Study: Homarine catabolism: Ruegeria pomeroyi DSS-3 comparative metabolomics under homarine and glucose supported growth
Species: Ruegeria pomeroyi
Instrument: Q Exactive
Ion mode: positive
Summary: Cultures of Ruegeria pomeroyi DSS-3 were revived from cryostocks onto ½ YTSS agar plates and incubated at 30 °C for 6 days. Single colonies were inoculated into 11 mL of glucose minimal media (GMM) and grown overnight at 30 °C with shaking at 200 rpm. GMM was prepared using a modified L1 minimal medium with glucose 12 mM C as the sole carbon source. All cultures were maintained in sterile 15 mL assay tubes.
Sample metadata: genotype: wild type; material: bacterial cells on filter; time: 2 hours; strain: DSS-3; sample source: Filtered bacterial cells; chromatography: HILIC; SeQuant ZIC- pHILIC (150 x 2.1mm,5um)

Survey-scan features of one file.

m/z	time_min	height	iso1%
97.0765	24.97	2.0e6	-
140.0819	24.97	1.6e6	-
117.0661	24.97	1.6e6	-
109.0764	24.97	1.5e6	-
127.0867	24.97	1.5e6	-
144.1131	24.97	1.4e6	-
116.0821	24.97	1.2e6	-
70.0659	24.97	1.2e6	-
99.0921	24.97	1.1e6	-
139.0978	24.97	1.0e6	-
113.1076	24.97	1.0e6	-
90.0555	24.97	1.0e6	-
104.0710	24.97	9.6e5	-
128.0820	24.97	9.4e5	-
131.0816	24.97	8.9e5	-
133.0972	24.97	8.9e5	-
76.0764	24.97	8.0e5	-
129.1024	24.97	7.5e5	-
158.0924	24.97	7.4e5	-
167.1292	24.97	7.1e5	-
135.0765	24.97	7.0e5	-
156.1132	24.97	6.5e5	-
160.1081	24.97	6.0e5	-
169.1448	24.97	5.8e5	-
165.1136	24.97	5.7e5	-
152.1182	24.97	5.6e5	-
150.1026	24.97	5.5e5	-
155.0928	24.97	5.5e5	-
154.0974	24.97	5.4e5	-
105.0662	24.97	4.9e5	-
183.1241	24.97	4.6e5	-
98.0605	24.97	4.6e5	-
102.0666	24.97	4.3e5	-
158.1288	24.97	4.1e5	-
138.1026	24.97	4.1e5	-
141.1135	24.97	4.0e5	-
169.1084	24.97	4.0e5	-
146.0923	24.97	3.8e5	-
153.1134	24.97	3.8e5	-
133.0609	24.97	3.6e5	-
168.1131	24.97	3.6e5	-
143.0815	24.97	3.5e5	-
140.1182	24.97	3.4e5	-
144.0768	24.97	3.4e5	-
132.0768	24.97	3.3e5	-
171.1241	24.97	2.9e5	-
157.1083	24.97	2.9e5	-
181.1084	24.97	2.9e5	-
172.1080	24.97	2.8e5	-
151.0979	24.97	2.7e5	-
185.1398	24.97	2.6e5	-
149.0921	24.97	2.6e5	-
147.1128	24.97	2.6e5	-
170.0924	24.97	2.3e5	-
147.0765	24.97	2.0e5	-
